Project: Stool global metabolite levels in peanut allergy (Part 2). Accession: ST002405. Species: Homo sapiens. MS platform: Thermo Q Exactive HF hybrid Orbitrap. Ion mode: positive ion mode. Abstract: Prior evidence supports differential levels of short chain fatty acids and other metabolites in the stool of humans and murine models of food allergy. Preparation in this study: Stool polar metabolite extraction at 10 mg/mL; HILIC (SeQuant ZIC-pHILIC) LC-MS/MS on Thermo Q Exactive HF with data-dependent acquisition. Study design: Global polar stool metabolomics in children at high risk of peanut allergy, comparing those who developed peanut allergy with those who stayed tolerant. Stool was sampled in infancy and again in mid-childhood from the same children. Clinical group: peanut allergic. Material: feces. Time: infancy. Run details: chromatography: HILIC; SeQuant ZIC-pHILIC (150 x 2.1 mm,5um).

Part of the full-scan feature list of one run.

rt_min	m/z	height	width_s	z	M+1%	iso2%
10.51	102.0555	2.1e5	7	-	-	-
10.51	97.0290	2.0e5	28	-	-	-
10.51	301.1046	1.7e5	20	-	-	-
10.51	529.1867	1.7e5	12	-	-	-
10.51	320.1438	1.4e5	37	-	-	-
10.51	256.0920	1.3e5	15	-	-	-
10.51	354.2871	1.3e5	20	-	-	-
10.51	358.1325	1.2e5	21	-	-	-
10.51	98.0606	1.1e5	10	-	-	-
10.53	399.1593	3.8e5	12	-	-	-
10.53	447.2111	3.7e5	20	1	31	-
10.53	399.1630	3.6e5	12	-	-	-
10.53	266.1229	3.3e5	15	-	-	-
10.53	413.1785	2.6e5	20	-	-	-
10.53	276.0975	2.3e5	8	-	-	-
10.53	172.0608	1.3e5	20	-	-	-
10.53	193.0713	1.1e5	15	-	-	-
10.56	310.0172	7.7e5	8	1	13	-
10.56	304.1516	3.5e5	15	-	-	-
10.56	197.0452	3.5e5	5	-	-	-
10.56	217.1191	2.4e5	15	-	-	-
10.56	302.1463	1.5e5	20	-	-	-
10.56	120.0657	1.4e5	5	-	-	-
10.56	358.1360	1.4e5	18	-	-	-
10.56	306.1554	1.4e5	13	-	-	-
10.56	719.3193	1.4e5	18	2	61	-
10.56	258.1347	1.3e5	32	-	-	-
10.56	326.1430	1.3e5	17	-	-	-
10.56	278.1246	1.0e5	19	-	-	-
10.56	253.0819	1.0e5	10	-	-	-
10.56	300.1707	9.8e4	12	-	-	-
10.59	344.1568	4.8e5	28	-	-	-
10.59	175.0607	3.2e5	22	-	-	-
10.59	217.1183	2.9e5	15	-	-	-
10.59	320.1466	2.5e5	18	-	-	-
10.59	340.1621	2.0e5	10	-	-	-
10.59	219.1166	1.8e5	11	-	-	-
10.59	529.1922	1.5e5	7	-	-	-
10.59	312.1285	1.4e5	16	-	-	-
10.59	346.1960	1.3e5	16	-	-	-
10.59	111.0445	1.2e5	17	-	-	-
10.59	401.1786	1.1e5	21	-	-	-
10.59	326.1461	1.0e5	24	-	-	-
10.61	241.1535	5.6e5	13	-	-	-
10.61	238.0927	3.6e5	15	-	-	-
10.61	303.1190	3.5e5	15	1	17	-
10.61	304.1496	2.5e5	17	-	-	-
10.61	169.0976	2.2e5	43	-	-	-
10.61	192.1240	2.2e5	20	-	-	-
10.61	260.1608	1.9e5	15	-	-	-
10.61	785.6975	1.5e5	19	3	154	-
10.61	302.1432	1.2e5	22	-	-	-
10.61	265.0848	1.1e5	14	-	-	-
10.64	213.0989	4.3e5	50	-	-	-
10.64	314.1094	3.0e5	15	-	-	-
10.64	189.0762	2.6e5	13	-	-	-
10.64	216.0871	2.5e5	29	-	-	-
10.64	157.0501	2.3e5	8	-	-	-
10.64	227.1036	2.2e5	34	-	-	-
10.64	352.1598	1.9e5	14	-	-	-
10.64	239.1384	1.8e5	14	-	-	-
10.64	147.0656	1.5e5	8	-	-	-
10.64	91.0592	1.2e5	5	-	-	-
10.64	177.0873	1.1e5	22	-	-	-
10.64	232.1430	1.1e5	9	-	-	-
10.64	329.1683	1.0e5	9	-	-	-
10.67	165.0763	5.9e5	11	-	-	-
10.67	270.0964	4.3e5	11	1	14	-
10.67	282.1195	3.5e5	12	-	-	-
10.67	205.1189	3.3e5	12	-	-	-
10.67	239.1401	1.1e5	16	-	-	-
10.67	105.0746	9.9e4	20	-	-	-
10.70	129.0552	6.8e5	16	-	-	-
10.70	191.1031	5.7e5	11	-	-	-
10.70	240.6375	5.5e5	16	2	24	-
10.70	270.0982	5.4e5	12	1	12	-
10.70	318.1308	4.2e5	10	-	-	-
10.70	171.1133	4.0e5	58	-	-	-
10.70	244.1189	3.2e5	9	1	12	-
10.70	231.0986	3.0e5	7	-	-	-
10.70	350.1549	2.5e5	52	-	-	-
10.70	248.1429	1.8e5	18	-	-	-
10.70	211.0582	1.7e5	12	-	-	-
10.70	303.1202	1.6e5	9	-	-	-
10.70	150.0588	1.5e5	17	-	-	-
10.70	260.1621	1.5e5	6	-	-	-
10.70	786.3679	1.4e5	23	-	-	-
10.72	152.1287	2.4e5	21	-	-	-
10.72	211.1533	1.9e5	15	-	-	-
10.72	237.1393	1.6e5	14	-	-	-
10.72	147.0770	1.6e5	14	-	-	-
10.72	90.0920	1.3e5	20	-	-	-
10.72	395.1685	1.2e5	12	-	-	-
10.72	246.1096	1.1e5	16	-	-	-
10.74	164.0675	2.2e5	19	-	-	-
10.74	225.1171	1.6e5	6	-	-	-
10.74	190.0711	1.6e5	11	-	-	-
10.74	74.0972	1.3e5	20	-	-	-
10.74	258.1197	1.2e5	17	-	-	-
10.77	208.0820	2.7e5	14	-	-	-
10.77	234.1159	2.3e5	17	-	-	-
10.77	274.1885	2.3e5	20	1	13	-
10.77	198.0981	2.1e5	23	-	-	-
10.77	185.1653	2.1e5	14	-	-	-
10.77	338.1841	1.7e5	18	-	-	-
10.77	229.0797	1.6e5	13	-	-	-
10.77	258.1175	1.2e5	19	-	-	-
10.77	234.0784	1.0e5	20	-	-	-
10.77	122.0817	9.8e4	16	-	-	-
10.79	286.1409	4.7e5	13	1	16	-
10.79	139.0184	4.0e5	21	-	-	-
10.79	144.9825	3.0e5	12	-	-	-
10.79	406.1306	1.9e5	21	-	-	-
10.79	146.9807	1.4e5	17	-	-	-
10.79	263.0750	1.2e5	13	-	-	-
10.79	234.0764	1.2e5	22	-	-	-
10.79	273.1097	9.8e4	10	-	-	-
10.82	120.0891	7.1e5	7	-	-	-
10.82	286.1385	4.5e5	18	1	17	-
10.82	250.1296	4.5e5	19	1	13	-
10.82	429.1695	3.2e5	13	1	16	-
10.82	425.1789	2.6e5	16	1	20	-
10.82	429.1743	2.3e5	13	1	22	-
10.82	229.0807	2.2e5	7	-	-	-
10.82	212.1137	2.1e5	18	-	-	-
10.82	338.1801	1.8e5	15	-	-	-
10.82	203.0528	1.8e5	9	-	-	-
10.82	263.0726	1.7e5	13	-	-	-
10.82	447.1613	1.2e5	12	-	-	-
10.82	218.1031	1.1e5	12	-	-	-
10.82	120.0183	1.1e5	6	-	-	-
10.82	473.2708	1.1e5	10	-	-	-
10.84	123.0408	2.9e5	24	-	-	-
10.84	144.9826	2.6e5	23	-	-	-
10.84	425.1748	2.4e5	26	1	22	-
10.84	374.2381	2.4e5	14	-	-	-
10.84	395.1825	2.1e5	22	1	27	-
10.84	222.0982	1.8e5	6	-	-	-
10.84	406.1348	1.7e5	12	-	-	-
10.84	217.0692	1.5e5	12	-	-	-
10.84	941.4267	1.5e5	18	1	60	-
10.84	72.0816	1.4e5	17	-	-	-
10.84	217.0673	1.3e5	12	-	-	-
10.84	90.0922	1.0e5	21	-	-	-
10.84	273.1071	1.0e5	23	-	-	-
10.87	246.1822	7.1e5	9	1	10	-
10.87	246.1808	6.9e5	18	1	11	-
10.87	250.1276	4.2e5	21	1	14	-
10.87	103.1236	3.0e5	14	-	-	-
10.87	374.2417	2.0e5	17	-	-	-
10.87	447.1565	1.7e5	12	-	-	-
10.87	237.1151	1.2e5	25	-	-	-
10.87	248.0963	1.2e5	9	-	-	-
10.87	349.1126	1.1e5	20	-	-	-
10.87	310.1745	1.1e5	17	-	-	-
10.87	365.1032	1.1e5	11	-	-	-
10.87	202.0701	1.0e5	17	-	-	-
10.89	176.0924	2.4e5	11	-	-	-
10.89	161.0926	2.1e5	18	-	-	-
10.89	212.1120	1.7e5	18	-	-	-
10.89	310.1773	1.2e5	6	-	-	-
10.89	341.1549	1.2e5	7	-	-	-
10.89	335.0966	1.1e5	20	-	-	-
10.91	121.0631	5.0e5	13	-	-	-
10.91	335.0931	1.7e5	18	-	-	-
10.91	210.0788	1.7e5	19	-	-	-
10.91	84.0450	1.6e5	15	-	-	-
10.91	120.3783	1.2e5	15	-	-	-
10.91	584.3190	1.2e5	23	-	-	-
10.91	124.0730	1.1e5	14	-	-	-
10.91	119.7548	1.1e5	17	-	-	-
10.94	164.1287	3.6e5	6	-	-	-
10.94	330.1380	3.5e5	29	1	23	-
10.94	156.1112	3.2e5	9	-	-	-
10.94	166.0958	2.8e5	9	-	-	-
10.94	185.1656	2.2e5	24	-	-	-
10.94	107.0660	2.1e5	13	-	-	-
10.94	395.1872	1.9e5	21	-	-	-
10.94	120.0185	1.9e5	11	-	-	-
10.94	211.1535	1.8e5	19	-	-	-
10.94	360.1481	1.5e5	17	-	-	-
10.94	203.0535	1.1e5	11	-	-	-
10.94	339.1884	1.1e5	25	-	-	-
10.94	164.0299	1.1e5	10	-	-	-
10.94	120.0455	1.1e5	10	-	-	-
10.94	181.0901	9.8e4	36	-	-	-
10.97	164.0541	7.0e5	6	-	-	-
10.97	223.1069	4.5e5	15	-	-	-
10.97	223.1087	4.3e5	17	-	-	-
10.97	178.0595	3.8e5	12	-	-	-
10.97	204.1432	3.5e5	12	-	-	-
10.97	86.0607	2.8e5	15	-	-	-
10.97	226.0720	2.4e5	14	-	-	-
10.97	119.7536	2.2e5	12	3	28	-
10.97	349.1085	2.0e5	17	-	-	-
10.97	198.0969	1.9e5	31	-	-	-
10.97	280.0933	1.5e5	14	-	-	-
10.97	163.5931	1.5e5	16	-	-	-
10.97	114.0555	1.1e5	6	-	-	-
10.97	473.1973	1.1e5	22	-	-	-
10.97	403.1836	1.1e5	8	-	-	-
10.97	95.0610	1.1e5	14	-	-	-
11.00	204.0874	4.9e5	11	-	-	-
11.00	209.0916	4.8e5	17	-	-	-
11.00	118.0798	4.5e5	14	-	-	-
11.00	139.0183	4.0e5	9	-	-	-
11.00	210.0804	3.3e5	14	-	-	-
11.00	120.0520	2.6e5	8	-	-	-
11.00	120.0791	2.4e5	12	-	-	-
11.00	226.0699	2.3e5	16	-	-	-
11.00	86.0609	2.3e5	12	-	-	-
11.00	144.9827	2.0e5	9	-	-	-
11.00	83.0498	1.9e5	11	-	-	-
11.00	113.1079	1.9e5	14	-	-	-
11.00	164.0707	1.7e5	8	-	-	-
11.00	140.0347	1.4e5	11	-	-	-
11.00	584.3126	1.4e5	14	1	61	-
11.00	256.0302	1.1e5	8	-	-	-
11.00	164.5932	1.1e5	14	-	-	-
11.00	105.0429	1.0e5	9	-	-	-
11.02	186.0744	6.1e5	9	-	-	-
11.02	344.1531	4.4e5	28	1	20	-
11.02	157.0744	4.2e5	19	-	-	-
11.02	213.0604	4.2e5	13	-	-	-
11.02	178.0584	2.5e5	20	-	-	-
11.02	171.1134	2.3e5	24	-	-	-
11.02	164.0680	2.1e5	23	-	-	-
11.02	155.1547	2.0e5	11	-	-	-
11.02	164.1128	1.5e5	12	-	-	-
11.02	399.1861	1.5e5	11	-	-	-
11.02	372.1486	1.3e5	20	-	-	-
11.02	104.1074	1.0e5	14	-	-	-
11.04	156.1122	5.0e5	17	-	-	-
11.04	213.0584	3.2e5	11	-	-	-
11.04	280.0910	2.9e5	11	-	-	-
11.04	316.1220	2.6e5	14	-	-	-
11.04	152.1285	2.5e5	22	-	-	-
11.04	150.0763	2.1e5	9	-	-	-
11.04	169.1335	1.6e5	13	-	-	-
11.04	236.1366	1.6e5	8	-	-	-
11.04	302.0524	1.5e5	14	-	-	-
11.04	114.0667	1.5e5	9	-	-	-
11.04	95.0611	1.3e5	12	-	-	-
11.04	148.0720	1.3e5	11	-	-	-
11.04	534.7950	1.2e5	14	2	40	-
11.04	164.5914	1.2e5	16	-	-	-
11.04	375.1785	1.2e5	8	-	-	-
11.04	163.5950	1.1e5	16	-	-	-
11.04	85.0403	1.1e5	8	-	-	-
11.04	97.9920	1.1e5	8	-	-	-
11.04	230.1226	1.0e5	8	-	-	-
11.07	90.0398	8.1e5	7	-	-	-
11.07	174.0513	7.2e5	14	-	-	-
11.07	258.1845	2.0e5	9	-	-	-
11.07	258.0346	1.8e5	16	-	-	-
11.07	74.0243	1.3e5	8	-	-	-
11.07	146.9808	1.2e5	23	-	-	-
11.07	186.1130	1.2e5	8	-	-	-
11.07	180.1598	1.1e5	25	-	-	-
11.07	292.6602	1.0e5	21	-	-	-
11.10	133.0742	6.6e5	14	-	-	-
11.10	90.0406	3.4e5	7	-	-	-
11.10	139.0183	3.3e5	15	-	-	-
11.10	186.0754	3.0e5	11	-	-	-
11.10	221.0844	1.7e5	7	-	-	-
11.10	164.1677	1.4e5	16	-	-	-
11.10	130.0501	1.4e5	7	-	-	-
11.10	252.0904	1.3e5	10	-	-	-
11.10	863.8839	1.1e5	24	-	-	-
11.13	264.0402	3.7e5	15	-	-	-
11.13	90.0862	2.0e5	7	-	-	-
11.13	101.0603	1.9e5	15	-	-	-
11.13	300.3450	1.6e5	12	-	-	-
11.13	82.0658	1.3e5	17	-	-	-
11.13	107.8792	1.2e5	8	-	-	-
11.13	77.9419	1.0e5	9	-	-	-
11.13	90.0232	9.9e4	19	-	-	-
11.15	132.0503	4.9e5	11	-	-	-
11.15	461.1933	2.5e5	19	-	-	-
11.15	90.0246	2.4e5	16	-	-	-
11.15	236.1830	1.8e5	61	-	-	-
11.15	144.0659	1.3e5	22	-	-	-
11.15	202.2281	1.2e5	4	-	-	-
11.15	332.5598	1.2e5	8	-	-	-
11.15	258.1857	1.2e5	6	-	-	-
11.15	247.0921	1.1e5	11	-	-	-
11.18	238.0752	6.5e5	15	1	6	-
11.18	132.1043	6.3e5	15	-	-	-
11.18	238.0732	5.3e5	18	1	7	-
11.18	318.0972	3.1e5	14	1	18	-
11.18	265.1149	2.8e5	15	-	-	-
11.18	172.0605	2.6e5	12	-	-	-
11.18	309.1276	2.4e5	11	-	-	-
11.18	163.1336	2.4e5	18	-	-	-
11.18	316.1254	2.0e5	26	-	-	-
11.18	216.1287	1.5e5	11	-	-	-
11.18	490.2134	1.1e5	14	-	-	-
11.18	245.2044	1.1e5	20	-	-	-
11.20	130.0692	2.9e5	7	-	-	-
11.20	461.1978	2.0e5	12	-	-	-
11.20	211.0722	2.0e5	18	-	-	-
11.20	309.1308	1.6e5	17	-	-	-
11.20	416.1751	1.5e5	9	-	-	-
11.20	388.1433	1.2e5	14	-	-	-
11.20	203.1032	1.1e5	14	-	-	-
11.23	131.0821	8.1e5	14	-	-	-
11.23	172.0610	4.2e5	6	-	-	-
11.23	295.0208	3.5e5	16	-	-	-
11.23	318.1006	3.1e5	18	1	18	-
11.23	731.3241	2.7e5	19	2	64	-
11.23	589.2174	1.9e5	12	-	-	-
11.23	190.1184	1.6e5	18	-	-	-
11.23	89.8532	1.6e5	16	-	-	-
11.23	941.9293	1.5e5	16	-	-	-
11.23	449.5288	1.5e5	11	-	-	-
11.23	423.1710	1.5e5	6	-	-	-
11.23	89.8686	1.2e5	10	-	-	-
11.23	520.2034	1.1e5	11	-	-	-
11.23	230.1331	1.1e5	17	-	-	-
11.25	134.0816	3.4e5	8	-	-	-
11.25	279.1199	2.8e5	11	-	-	-
11.25	144.9826	1.8e5	10	-	-	-
11.25	589.2236	1.5e5	13	-	-	-
11.25	611.2066	1.2e5	11	-	-	-
11.25	114.0669	1.1e5	8	-	-	-
11.25	212.0523	1.1e5	14	-	-	-
11.27	244.2029	7.6e5	24	1	11	-
11.27	295.0245	3.2e5	22	-	-	-
11.27	264.1977	2.4e5	8	-	-	-
11.27	132.1050	2.2e5	7	-	-	-
11.27	260.0944	1.7e5	19	-	-	-
11.27	211.0706	1.6e5	21	-	-	-
11.27	218.1320	1.5e5	11	-	-	-
11.27	230.0949	1.1e5	13	-	-	-
11.27	129.0402	1.0e5	11	-	-	-
11.29	110.0719	4.5e5	10	-	-	-
11.29	295.2064	3.3e5	8	-	-	-
11.29	279.1174	2.7e5	20	-	-	-
11.29	278.1050	2.1e5	24	-	-	-
11.29	365.1905	1.9e5	16	-	-	-
11.29	169.0976	1.9e5	21	-	-	-
11.29	166.0868	1.4e5	6	-	-	-
11.29	402.1630	1.2e5	14	-	-	-
11.32	244.2010	6.0e5	29	1	15	-
11.32	148.0432	5.4e5	12	-	-	-
11.32	146.1179	3.1e5	5	-	-	-
11.32	103.1236	2.8e5	14	-	-	-
11.32	143.0485	2.1e5	5	-	-	-
11.32	731.3312	1.8e5	14	1	54	-
11.32	169.1342	1.8e5	31	-	-	-
11.32	88.0764	1.3e5	30	-	-	-
11.32	269.1051	1.0e5	8	-	-	-
11.34	167.0486	1.9e5	4	-	-	-
11.34	250.0932	1.3e5	16	-	-	-
11.34	90.0256	1.1e5	10	-	-	-
11.37	86.0971	3.7e5	20	-	-	-
11.37	128.0182	2.1e5	6	-	-	-
11.37	169.0976	1.7e5	23	-	-	-
11.39	215.0701	7.1e5	12	-	-	-
11.39	90.0408	4.4e5	7	-	-	-
11.39	134.0817	1.7e5	8	-	-	-
11.39	128.0712	1.3e5	11	-	-	-
11.39	230.1228	1.0e5	16	-	-	-
11.41	203.0519	1.8e5	7	-	-	-
11.41	273.1067	1.7e5	12	-	-	-
11.41	233.0779	1.4e5	11	-	-	-
11.41	335.0929	1.3e5	20	-	-	-
11.41	234.0765	1.0e5	20	-	-	-
11.43	330.1407	4.3e5	17	1	15	-
11.43	330.1379	3.9e5	18	1	17	-
11.43	406.1300	3.7e5	24	1	19	-
11.43	212.0541	1.4e5	21	-	-	-
11.43	233.0759	1.4e5	14	-	-	-
11.43	250.0909	1.3e5	20	-	-	-
11.43	323.1067	1.2e5	13	-	-	-
11.43	302.1363	1.1e5	13	-	-	-
11.45	103.1237	3.4e5	20	-	-	-
11.45	150.0766	2.7e5	23	-	-	-
11.45	110.0719	2.5e5	8	-	-	-
11.45	251.0380	2.1e5	10	-	-	-
11.45	286.1494	1.2e5	11	-	-	-
11.45	269.1145	1.1e5	11	-	-	-
11.45	127.0219	1.1e5	7	-	-	-
11.45	273.1093	1.1e5	10	-	-	-
11.45	161.0926	1.0e5	22	-	-	-
11.48	268.1033	8.0e5	6	-	-	-
11.48	74.0608	6.1e5	13	-	-	-
11.48	167.0491	6.0e5	10	-	-	-
11.48	256.0918	3.2e5	11	1	14	-
11.48	148.0972	3.1e5	12	-	-	-
11.48	256.0940	2.8e5	14	1	16	-
11.48	171.1133	2.5e5	16	-	-	-
11.48	206.1027	2.4e5	20	-	-	-
11.48	164.0676	2.4e5	27	-	-	-
11.48	387.1507	2.3e5	14	1	10	-
11.48	251.0355	2.3e5	8	-	-	-
11.48	125.9966	1.8e5	10	-	-	-
11.48	146.1181	1.4e5	14	-	-	-
11.48	476.1638	1.4e5	17	-	-	-
11.48	454.1533	1.1e5	16	-	-	-
